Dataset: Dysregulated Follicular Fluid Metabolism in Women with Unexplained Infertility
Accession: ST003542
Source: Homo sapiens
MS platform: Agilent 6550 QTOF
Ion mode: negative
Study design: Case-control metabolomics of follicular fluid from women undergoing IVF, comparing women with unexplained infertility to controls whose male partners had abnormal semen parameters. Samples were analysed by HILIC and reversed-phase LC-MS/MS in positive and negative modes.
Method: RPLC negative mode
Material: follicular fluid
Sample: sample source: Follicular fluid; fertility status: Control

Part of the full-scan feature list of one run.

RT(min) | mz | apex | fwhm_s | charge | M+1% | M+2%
4.30 | 400.1950 | 5.4e2 | 12 | - | - | -
4.30 | 286.9849 | 5.2e2 | 18 | - | - | -
4.30 | 192.9284 | 5.2e2 | 11 | - | - | -
4.30 | 117.9268 | 3.3e2 | 5 | - | - | -
4.32 | 200.8025 | 1.4e3 | 182 | - | - | -
4.32 | 358.9879 | 5.8e2 | 9 | - | - | -
4.32 | 342.9920 | 5.0e2 | 12 | - | - | -
4.32 | 146.9864 | 4.5e2 | 12 | - | - | -
4.32 | 157.9059 | 4.0e2 | 13 | - | - | -
4.32 | 181.8367 | 3.0e2 | 10 | - | - | -
4.36 | 163.8358 | 1.2e3 | 28 | - | - | -
4.36 | 180.9876 | 6.6e2 | 17 | - | - | -
4.36 | 168.9899 | 4.5e2 | 22 | - | - | -
4.36 | 228.8622 | 3.8e2 | 11 | - | - | -
4.38 | 220.8437 | 8.3e2 | 22 | - | - | -
4.38 | 210.9297 | 6.1e2 | 77 | - | - | -
4.38 | 192.8822 | 5.8e2 | 17 | - | - | -
4.38 | 110.9039 | 5.0e2 | 10 | - | - | -
4.38 | 225.8429 | 4.4e2 | 13 | - | - | -
4.38 | 374.9880 | 4.1e2 | 12 | - | - | -
4.38 | 250.9888 | 3.2e2 | 10 | - | - | -
4.38 | 372.9314 | 3.1e2 | 16 | - | - | -
4.41 | 292.9809 | 7.0e2 | 28 | - | - | -
4.41 | 280.9813 | 6.7e2 | 9 | - | - | -
4.41 | 314.9875 | 5.6e2 | 27 | - | - | -
4.41 | 210.9271 | 5.4e2 | 10 | - | - | -
4.43 | 176.0245 | 6.6e2 | 9 | - | - | -
4.43 | 326.9900 | 5.0e2 | 29 | - | - | -
4.43 | 316.9803 | 4.8e2 | 11 | - | - | -
4.43 | 154.9581 | 4.6e2 | 12 | - | - | -
4.43 | 306.9963 | 4.4e2 | 6 | - | - | -
4.43 | 209.8310 | 4.0e2 | 19 | - | - | -
4.43 | 250.9931 | 3.8e2 | 28 | - | - | -
4.43 | 166.9913 | 3.7e2 | 34 | - | - | -
4.44 | 171.0182 | 5.0e2 | 18 | - | - | -
4.44 | 256.7673 | 4.3e2 | 6 | - | - | -
4.44 | 164.9241 | 4.1e2 | 5 | - | - | -
4.44 | 348.8802 | 3.4e2 | 12 | - | - | -
4.46 | 308.9879 | 5.0e2 | 10 | - | - | -
4.46 | 244.9821 | 4.8e2 | 14 | - | - | -
4.46 | 208.9837 | 3.8e2 | 10 | - | - | -
4.46 | 328.9950 | 3.6e2 | 12 | - | - | -
4.48 | 310.8786 | 6.1e2 | 17 | - | - | -
4.48 | 260.7859 | 3.5e2 | 7 | - | - | -
4.49 | 270.9071 | 5.8e2 | 11 | - | - | -
4.49 | 187.1327 | 5.6e2 | 21 | - | - | -
4.49 | 281.0008 | 5.5e2 | 10 | - | - | -
4.49 | 295.0013 | 4.4e2 | 25 | - | - | -
4.49 | 268.7970 | 4.0e2 | 47 | - | - | -
4.49 | 157.9066 | 4.0e2 | 6 | - | - | -
4.49 | 284.9871 | 3.6e2 | 9 | - | - | -
4.51 | 230.9837 | 6.2e2 | 22 | - | - | -
4.51 | 286.9898 | 6.0e2 | 36 | - | - | -
4.51 | 372.9988 | 4.7e2 | 11 | - | - | -
4.53 | 232.9225 | 6.7e2 | 16 | - | - | -
4.53 | 322.9905 | 5.7e2 | 18 | - | - | -
4.53 | 418.9920 | 3.7e2 | 12 | - | - | -
4.53 | 450.9954 | 3.5e2 | 12 | - | - | -
4.54 | 207.8334 | 1.1e3 | 75 | - | - | -
4.54 | 230.9877 | 8.7e2 | 15 | - | - | -
4.54 | 122.8921 | 7.3e2 | 94 | - | - | -
4.54 | 182.9850 | 5.0e2 | 13 | - | - | -
4.54 | 226.9914 | 5.0e2 | 22 | - | - | -
4.54 | 392.9892 | 4.6e2 | 29 | - | - | -
4.54 | 256.9802 | 4.5e2 | 6 | - | - | -
4.54 | 260.9881 | 4.4e2 | 14 | - | - | -
4.56 | 336.9874 | 6.6e2 | 22 | - | - | -
4.56 | 187.1299 | 6.5e2 | 22 | - | - | -
4.56 | 143.8641 | 6.2e2 | 131 | - | - | -
4.56 | 225.8390 | 3.9e2 | 7 | - | - | -
4.60 | 296.9958 | 5.7e2 | 20 | - | - | -
4.60 | 398.9997 | 4.4e2 | 11 | - | - | -
4.60 | 200.9974 | 3.8e2 | 8 | - | - | -
4.61 | 208.9323 | 8.9e2 | 85 | - | - | -
4.61 | 330.9785 | 6.8e2 | 14 | - | - | -
4.61 | 316.9840 | 6.7e2 | 17 | - | - | -
4.61 | 390.9981 | 6.5e2 | 18 | - | - | -
4.61 | 217.8471 | 6.2e2 | 70 | - | - | -
4.61 | 268.9866 | 6.1e2 | 23 | - | - | -
4.61 | 350.9912 | 5.9e2 | 20 | - | - | -
4.61 | 302.9859 | 4.8e2 | 17 | - | - | -
4.61 | 352.9900 | 4.5e2 | 9 | - | - | -
4.61 | 128.9939 | 3.6e2 | 12 | - | - | -
4.65 | 203.7964 | 9.6e2 | 46 | - | - | -
4.65 | 125.8712 | 6.8e2 | 117 | - | - | -
4.65 | 110.9071 | 5.3e2 | 20 | - | - | -
4.65 | 186.9954 | 5.1e2 | 12 | - | - | -
4.65 | 202.8000 | 3.9e2 | 15 | - | - | -
4.65 | 372.9353 | 3.7e2 | 9 | - | - | -
4.65 | 291.0053 | 3.6e2 | 14 | - | - | -
4.69 | 318.9888 | 7.5e2 | 22 | - | - | -
4.69 | 306.9934 | 6.1e2 | 12 | - | - | -
4.69 | 256.9856 | 5.4e2 | 21 | - | - | -
4.69 | 251.0904 | 5.1e2 | 31 | - | - | -
4.69 | 388.9866 | 5.1e2 | 26 | - | - | -
4.69 | 214.9942 | 4.5e2 | 17 | - | - | -
4.69 | 405.0164 | 4.4e2 | 14 | - | - | -
4.69 | 146.9846 | 4.3e2 | 15 | - | - | -
4.71 | 228.9885 | 8.9e2 | 53 | - | - | -
4.71 | 209.8310 | 4.3e2 | 18 | - | - | -
4.71 | 418.9999 | 4.2e2 | 8 | - | - | -
4.71 | 210.9973 | 3.9e2 | 6 | - | - | -
4.71 | 364.9893 | 3.8e2 | 10 | - | - | -
4.71 | 252.9379 | 3.5e2 | 21 | - | - | -
4.72 | 184.8733 | 1.2e3 | 44 | - | - | -
4.72 | 204.9868 | 9.3e2 | 32 | - | - | -
4.72 | 170.9866 | 8.6e2 | 13 | - | - | -
4.72 | 148.8898 | 5.1e2 | 13 | - | - | -
4.72 | 178.8311 | 4.4e2 | 25 | - | - | -
4.72 | 124.8901 | 4.4e2 | 9 | - | - | -
4.72 | 226.8621 | 3.8e2 | 9 | - | - | -
4.72 | 353.0454 | 3.7e2 | 18 | - | - | -
4.72 | 137.0249 | 3.0e2 | 15 | - | - | -
4.72 | 378.9570 | 3.0e2 | 11 | - | - | -
4.74 | 258.9183 | 1.1e3 | 51 | - | - | -
4.74 | 180.9870 | 9.4e2 | 18 | - | - | -
4.74 | 232.9244 | 7.4e2 | 15 | - | - | -
4.74 | 286.9874 | 7.0e2 | 24 | - | - | -
4.74 | 282.9795 | 6.7e2 | 27 | - | - | -
4.74 | 173.8356 | 6.4e2 | 13 | - | - | -
4.74 | 408.9920 | 5.7e2 | 28 | - | - | -
4.74 | 390.9915 | 5.5e2 | 19 | - | - | -
4.74 | 252.9897 | 5.1e2 | 27 | - | - | -
4.74 | 264.7782 | 4.2e2 | 21 | - | - | -
4.74 | 142.0660 | 4.2e2 | 9 | - | - | -
4.74 | 210.9269 | 4.1e2 | 8 | - | - | -
4.76 | 130.9234 | 7.6e2 | 102 | - | - | -
4.76 | 342.9907 | 5.9e2 | 9 | - | - | -
4.76 | 283.0004 | 5.4e2 | 12 | - | - | -
4.76 | 410.9949 | 4.5e2 | 8 | - | - | -
4.76 | 348.8857 | 4.1e2 | 27 | - | - | -
4.76 | 199.9522 | 4.1e2 | 11 | - | - | -
4.79 | 176.8333 | 2.0e3 | 179 | - | - | -
4.79 | 255.1114 | 1.4e3 | 26 | - | - | -
4.79 | 112.9842 | 5.5e2 | 42 | - | - | -
4.79 | 437.0199 | 5.0e2 | 24 | - | - | -
4.79 | 428.9915 | 4.6e2 | 25 | - | - | -
4.79 | 460.9995 | 4.1e2 | 18 | - | - | -
4.79 | 261.8121 | 4.1e2 | 10 | - | - | -
4.79 | 221.1167 | 3.3e2 | 6 | - | - | -
4.81 | 141.8676 | 9.5e2 | 80 | - | - | -
4.81 | 300.9931 | 7.8e2 | 20 | - | - | -
4.81 | 270.9070 | 6.3e2 | 28 | - | - | -
4.81 | 368.9867 | 6.2e2 | 12 | - | - | -
4.81 | 262.7802 | 5.0e2 | 30 | - | - | -
4.81 | 140.9946 | 4.0e2 | 23 | - | - | -
4.81 | 212.9973 | 3.8e2 | 9 | - | - | -
4.82 | 157.8603 | 1.3e3 | 142 | - | - | -
4.82 | 179.8391 | 1.0e3 | 94 | - | - | -
4.82 | 366.9962 | 6.1e2 | 21 | - | - | -
4.82 | 160.9116 | 5.7e2 | 8 | - | - | -
4.82 | 312.9927 | 5.7e2 | 11 | - | - | -
4.84 | 276.9889 | 5.8e2 | 8 | - | - | -
4.84 | 396.9860 | 5.7e2 | 12 | - | - | -
4.84 | 207.1002 | 4.3e2 | 41 | - | - | -
4.84 | 168.9906 | 4.2e2 | 4 | - | - | -
4.86 | 255.1082 | 9.8e2 | 9 | - | - | -
4.86 | 175.8377 | 9.2e2 | 69 | - | - | -
4.86 | 216.9880 | 9.0e2 | 53 | - | - | -
4.86 | 292.9790 | 8.1e2 | 10 | - | - | -
4.86 | 385.1659 | 6.5e2 | 44 | - | - | -
4.86 | 450.9978 | 6.1e2 | 12 | - | - | -
4.86 | 431.0048 | 4.3e2 | 10 | - | - | -
4.86 | 316.8738 | 3.9e2 | 38 | - | - | -
4.87 | 401.1985 | 1.1e3 | 18 | - | - | -
4.87 | 394.9972 | 6.4e2 | 11 | - | - | -
4.87 | 178.9919 | 5.8e2 | 48 | - | - | -
4.87 | 260.9953 | 5.0e2 | 9 | - | - | -
4.87 | 253.8243 | 4.9e2 | 23 | - | - | -
4.87 | 142.9919 | 4.8e2 | 14 | - | - | -
4.87 | 110.9041 | 4.2e2 | 8 | - | - | -
4.87 | 178.8370 | 4.2e2 | 11 | - | - | -
4.87 | 265.8487 | 4.1e2 | 18 | - | - | -
4.87 | 152.9917 | 3.9e2 | 9 | - | - | -
4.91 | 185.8721 | 2.8e3 | 127 | - | - | -
4.91 | 223.8426 | 2.4e3 | 140 | - | - | -
4.91 | 184.8748 | 1.4e3 | 76 | - | - | -
4.91 | 177.8390 | 9.3e2 | 22 | - | - | -
4.91 | 298.9931 | 7.9e2 | 22 | - | - | -
4.91 | 174.9197 | 7.8e2 | 106 | - | - | -
4.91 | 162.9993 | 7.3e2 | 54 | - | - | -
4.91 | 406.9975 | 6.6e2 | 12 | - | - | -
4.91 | 440.9920 | 5.6e2 | 14 | - | - | -
4.91 | 392.9916 | 5.5e2 | 10 | - | - | -
4.91 | 262.9898 | 5.3e2 | 11 | - | - | -
4.91 | 403.2040 | 5.0e2 | 15 | - | - | -
4.91 | 443.0040 | 4.9e2 | 31 | - | - | -
4.91 | 284.9957 | 4.8e2 | 14 | - | - | -
4.93 | 225.8432 | 9.5e2 | 67 | - | - | -
4.93 | 308.9961 | 7.6e2 | 7 | - | - | -
4.93 | 218.9856 | 7.2e2 | 31 | - | - | -
4.93 | 332.9876 | 7.1e2 | 8 | - | - | -
4.93 | 193.0851 | 5.4e2 | 51 | - | - | -
4.93 | 256.8204 | 5.3e2 | 47 | - | - | -
4.93 | 258.9990 | 4.0e2 | 10 | - | - | -
4.95 | 155.8630 | 2.9e3 | 235 | - | - | -
4.95 | 232.9835 | 8.4e2 | 62 | - | - | -
4.95 | 334.9919 | 8.2e2 | 10 | - | - | -
4.95 | 408.9875 | 7.1e2 | 14 | - | - | -
4.95 | 338.9918 | 6.9e2 | 26 | - | - | -
4.95 | 453.0092 | 6.4e2 | 11 | - | - | -
4.95 | 157.9064 | 5.7e2 | 78 | - | - | -
4.95 | 133.8857 | 4.8e2 | 13 | - | - | -
4.95 | 234.9978 | 4.3e2 | 14 | - | - | -
4.98 | 190.8894 | 8.1e2 | 13 | - | - | -
4.98 | 226.9930 | 6.1e2 | 9 | - | - | -
4.98 | 232.9231 | 6.1e2 | 9 | - | - | -
4.98 | 442.9941 | 5.9e2 | 8 | - | - | -
4.98 | 112.9043 | 4.4e2 | 48 | - | - | -
4.98 | 194.9877 | 3.9e2 | 14 | - | - | -
4.98 | 310.1730 | 3.1e2 | 10 | - | - | -
4.98 | 506.9927 | 3.1e2 | 7 | - | - | -
5.00 | 336.9896 | 8.7e2 | 13 | - | - | -
5.00 | 348.9946 | 8.0e2 | 21 | - | - | -
5.00 | 258.8178 | 5.6e2 | 28 | - | - | -
5.01 | 163.8378 | 1.6e3 | 70 | - | - | -
5.01 | 236.1025 | 7.1e2 | 37 | - | - | -
5.01 | 326.9910 | 6.8e2 | 20 | - | - | -
5.01 | 257.0016 | 5.8e2 | 15 | - | - | -
5.01 | 256.9823 | 5.7e2 | 9 | - | - | -
5.01 | 182.9865 | 5.6e2 | 34 | - | - | -
5.01 | 221.1169 | 5.0e2 | 28 | - | - | -
5.01 | 128.0320 | 4.9e2 | 8 | - | - | -
5.01 | 469.0123 | 4.3e2 | 14 | - | - | -
5.01 | 127.8684 | 3.4e2 | 8 | - | - | -
5.03 | 220.8470 | 1.0e3 | 59 | - | - | -
5.03 | 138.9196 | 7.8e2 | 30 | - | - | -
5.03 | 156.9536 | 7.0e2 | 19 | - | - | -
5.03 | 418.9900 | 6.3e2 | 9 | - | - | -
5.03 | 366.9923 | 5.0e2 | 8 | - | - | -
5.03 | 180.8560 | 3.5e2 | 23 | - | - | -
5.03 | 265.8463 | 3.4e2 | 12 | - | - | -
5.05 | 192.9877 | 9.6e2 | 39 | - | - | -
5.05 | 222.8440 | 8.3e2 | 26 | - | - | -
5.05 | 368.9944 | 7.5e2 | 8 | - | - | -
5.05 | 490.9622 | 5.0e2 | 8 | - | - | -
5.05 | 208.9038 | 4.8e2 | 14 | - | - | -
5.06 | 340.9927 | 8.2e2 | 26 | - | - | -
5.06 | 278.9821 | 7.8e2 | 13 | - | - | -
5.06 | 338.9873 | 7.8e2 | 8 | - | - | -
5.06 | 378.9969 | 7.5e2 | 27 | - | - | -
5.06 | 434.9962 | 6.5e2 | 22 | - | - | -
5.06 | 193.0865 | 5.6e2 | 5 | - | - | -
5.06 | 172.9545 | 4.7e2 | 29 | - | - | -
5.06 | 222.9934 | 4.4e2 | 10 | - | - | -
5.06 | 224.8469 | 4.0e2 | 12 | - | - | -
5.06 | 174.9970 | 3.4e2 | 9 | - | - | -
5.10 | 129.8908 | 9.7e2 | 114 | - | - | -
5.10 | 358.9879 | 9.0e2 | 17 | - | - | -
5.10 | 382.9946 | 8.3e2 | 26 | - | - | -
5.10 | 374.9859 | 8.1e2 | 11 | - | - | -
5.10 | 354.9973 | 8.1e2 | 8 | - | - | -
5.10 | 253.1383 | 6.4e2 | 20 | - | - | -
5.10 | 471.0038 | 6.3e2 | 6 | - | - | -
5.10 | 258.9936 | 5.8e2 | 23 | - | - | -
5.10 | 311.8814 | 5.2e2 | 8 | - | - | -
5.10 | 261.8118 | 4.3e2 | 9 | - | - | -
5.12 | 132.9190 | 1.3e3 | 74 | - | - | -
5.12 | 313.1156 | 1.2e3 | 27 | - | - | -
5.12 | 302.9870 | 9.3e2 | 25 | - | - | -
5.12 | 318.9864 | 9.0e2 | 12 | - | - | -
5.12 | 186.8725 | 8.9e2 | 67 | - | - | -
5.12 | 352.9926 | 7.9e2 | 17 | - | - | -
5.12 | 155.9091 | 7.4e2 | 70 | - | - | -
5.12 | 282.9824 | 7.3e2 | 21 | - | - | -
5.12 | 294.9899 | 6.8e2 | 13 | - | - | -
5.12 | 276.9893 | 6.7e2 | 17 | - | - | -
5.12 | 246.9944 | 5.9e2 | 6 | - | - | -
5.12 | 348.8855 | 5.5e2 | 41 | - | - | -
5.12 | 256.8184 | 4.3e2 | 11 | - | - | -
5.12 | 407.9006 | 3.5e2 | 10 | - | - | -
5.14 | 209.1512 | 1.2e3 | 23 | - | - | -
5.14 | 260.9903 | 6.8e2 | 15 | - | - | -
5.14 | 463.0067 | 6.1e2 | 17 | - | - | -
5.14 | 196.9844 | 5.9e2 | 33 | - | - | -
5.14 | 200.9950 | 5.7e2 | 17 | - | - | -
5.14 | 408.9003 | 3.4e2 | 14 | - | - | -
5.17 | 309.1675 | 1.6e3 | 8 | - | - | -
5.17 | 320.9841 | 7.3e2 | 13 | - | - | -
5.17 | 384.9951 | 7.3e2 | 35 | - | - | -
5.17 | 262.9944 | 5.4e2 | 17 | - | - | -
5.17 | 168.9468 | 4.0e2 | 27 | - | - | -
5.19 | 429.1616 | 2.2e3 | 22 | - | - | -
5.19 | 228.8630 | 9.8e2 | 27 | - | - | -
5.19 | 316.9802 | 8.8e2 | 12 | - | - | -
5.19 | 416.9862 | 6.9e2 | 8 | - | - | -
5.19 | 317.0021 | 6.9e2 | 22 | - | - | -
5.19 | 402.9934 | 6.6e2 | 20 | - | - | -
5.19 | 140.9164 | 6.6e2 | 45 | - | - | -
5.19 | 469.0000 | 5.6e2 | 10 | - | - | -
5.19 | 230.8590 | 5.1e2 | 29 | - | - | -
5.19 | 126.9025 | 4.9e2 | 39 | - | - | -
5.19 | 492.9914 | 4.7e2 | 8 | - | - | -
5.19 | 403.1511 | 4.5e2 | 27 | - | - | -
5.19 | 529.0273 | 3.5e2 | 8 | - | - | -
5.20 | 434.0054 | 9.1e2 | 30 | - | - | -
5.20 | 308.9904 | 7.7e2 | 17 | - | - | -
5.20 | 406.9934 | 7.2e2 | 20 | - | - | -
5.20 | 348.9861 | 6.4e2 | 8 | - | - | -
5.20 | 156.9216 | 6.0e2 | 14 | - | - | -
5.20 | 202.9932 | 5.7e2 | 31 | - | - | -
5.20 | 426.9955 | 5.5e2 | 12 | - | - | -
5.20 | 176.9948 | 5.0e2 | 24 | - | - | -
5.20 | 208.9010 | 4.7e2 | 23 | - | - | -
5.20 | 253.8237 | 4.5e2 | 38 | - | - | -
5.20 | 218.9267 | 4.5e2 | 6 | - | - | -
5.20 | 210.9303 | 4.4e2 | 25 | - | - | -
5.20 | 112.9043 | 4.0e2 | 26 | - | - | -
5.20 | 229.8784 | 3.8e2 | 10 | - | - | -
5.20 | 254.9402 | 3.8e2 | 6 | - | - | -
5.20 | 518.9959 | 3.8e2 | 5 | - | - | -
5.24 | 292.9831 | 1.0e3 | 35 | - | - | -
5.24 | 398.1708 | 9.8e2 | 11 | - | - | -
5.24 | 244.9840 | 9.4e2 | 18 | - | - | -
5.24 | 338.9959 | 9.2e2 | 5 | - | - | -
5.24 | 286.9867 | 9.1e2 | 15 | - | - | -
5.24 | 408.9944 | 8.7e2 | 17 | - | - | -
5.24 | 222.8434 | 7.9e2 | 30 | - | - | -
5.24 | 236.9937 | 6.6e2 | 8 | - | - | -
5.24 | 441.1094 | 6.3e2 | 26 | - | - | -
5.24 | 154.9466 | 5.6e2 | 27 | - | - | -
5.24 | 200.9192 | 5.5e2 | 14 | - | - | -
5.24 | 164.9245 | 5.4e2 | 34 | - | - | -
5.24 | 178.8330 | 5.4e2 | 15 | - | - | -
5.24 | 377.0837 | 5.2e2 | 54 | - | - | -
5.24 | 381.1763 | 4.0e2 | 8 | - | - | -
5.24 | 171.0175 | 3.5e2 | 15 | - | - | -
5.24 | 213.1483 | 3.1e2 | 7 | - | - | -
5.26 | 385.1610 | 1.3e3 | 42 | - | - | -
5.26 | 318.9917 | 9.9e2 | 26 | - | - | -
5.26 | 278.9806 | 9.1e2 | 10 | - | - | -
5.26 | 228.9861 | 8.9e2 | 27 | - | - | -
5.26 | 312.9922 | 8.8e2 | 20 | - | - | -
5.26 | 248.9926 | 8.1e2 | 7 | - | - | -
5.26 | 428.9964 | 7.9e2 | 8 | - | - | -
5.26 | 182.9836 | 6.3e2 | 13 | - | - | -
5.26 | 430.1660 | 6.0e2 | 12 | - | - | -
5.26 | 234.9301 | 5.7e2 | 43 | - | - | -
5.26 | 470.9940 | 5.5e2 | 8 | - | - | -
5.26 | 400.1822 | 4.9e2 | 9 | - | - | -
5.26 | 151.8722 | 4.6e2 | 30 | - | - | -
5.26 | 411.0832 | 3.7e2 | 10 | - | - | -
5.26 | 220.1413 | 3.5e2 | 7 | - | - | -
5.26 | 531.0005 | 3.4e2 | 9 | - | - | -
5.27 | 352.9871 | 8.2e2 | 19 | - | - | -
5.27 | 276.9864 | 7.9e2 | 7 | - | - | -
5.27 | 192.9307 | 4.9e2 | 19 | - | - | -
5.27 | 198.9965 | 4.7e2 | 22 | - | - | -
5.27 | 516.9995 | 3.6e2 | 7 | - | - | -
5.27 | 443.1077 | 3.4e2 | 20 | - | - | -
5.29 | 386.9960 | 9.1e2 | 23 | - | - | -
5.29 | 193.0860 | 7.5e2 | 10 | - | - | -
5.29 | 439.0034 | 7.3e2 | 13 | - | - | -
5.29 | 256.9857 | 6.9e2 | 20 | - | - | -
5.29 | 531.2884 | 6.1e2 | 12 | - | - | -
5.29 | 251.0903 | 5.5e2 | 27 | - | - | -
5.29 | 270.7946 | 4.1e2 | 34 | - | - | -
5.29 | 264.7776 | 4.0e2 | 14 | - | - | -
5.31 | 158.8917 | 9.7e2 | 36 | - | - | -
5.31 | 432.0078 | 9.6e2 | 33 | - | - | -
5.31 | 394.9933 | 9.1e2 | 7 | - | - | -
5.31 | 131.8879 | 8.6e2 | 60 | - | - | -
5.31 | 242.1702 | 7.7e2 | 11 | - | - | -
5.31 | 240.9861 | 7.2e2 | 10 | - | - | -
5.31 | 270.9798 | 6.9e2 | 19 | - | - | -
5.31 | 443.0012 | 6.8e2 | 16 | - | - | -
5.31 | 285.1235 | 6.7e2 | 45 | - | - | -
5.31 | 436.0041 | 5.8e2 | 23 | - | - | -
5.31 | 511.0018 | 5.7e2 | 9 | - | - | -
5.31 | 166.9916 | 5.0e2 | 24 | - | - | -
5.31 | 497.0079 | 4.8e2 | 8 | - | - | -
5.31 | 500.9998 | 4.6e2 | 12 | - | - | -
5.31 | 261.8134 | 4.0e2 | 12 | - | - | -
5.31 | 257.9215 | 3.0e2 | 12 | - | - | -
5.32 | 362.9964 | 7.7e2 | 21 | - | - | -
5.32 | 418.9958 | 7.6e2 | 23 | - | - | -
5.32 | 246.9976 | 7.2e2 | 11 | - | - | -
5.32 | 523.0005 | 5.7e2 | 12 | - | - | -
5.32 | 130.9193 | 5.5e2 | 11 | - | - | -
5.32 | 144.9890 | 5.3e2 | 19 | - | - | -
5.32 | 137.8896 | 3.2e2 | 26 | - | - | -
5.36 | 358.9891 | 1.1e3 | 15 | - | - | -
5.36 | 388.9938 | 7.9e2 | 10 | - | - | -
5.36 | 218.9830 | 7.0e2 | 8 | - | - | -
5.36 | 155.9054 | 5.0e2 | 7 | - | - | -
5.36 | 521.0072 | 4.4e2 | 8 | - | - | -
5.36 | 400.1931 | 4.0e2 | 18 | - | - | -
5.36 | 212.8902 | 3.8e2 | 13 | - | - | -
5.38 | 399.1819 | 1.3e3 | 13 | - | - | -
5.38 | 314.9826 | 9.0e2 | 32 | - | - | -
5.38 | 400.9947 | 8.8e2 | 24 | - | - | -
5.38 | 503.0108 | 7.5e2 | 23 | - | - | -
5.38 | 364.9951 | 6.9e2 | 11 | - | - | -
5.38 | 169.0093 | 6.4e2 | 72 | - | - | -
5.38 | 226.9896 | 5.7e2 | 23 | - | - | -
5.38 | 507.0027 | 5.2e2 | 8 | - | - | -
5.38 | 373.1560 | 4.1e2 | 11 | - | - | -
5.38 | 133.8856 | 3.2e2 | 5 | - | - | -
5.38 | 341.1743 | 3.1e2 | 11 | - | - | -
5.39 | 504.0093 | 1.3e3 | 17 | - | - | -
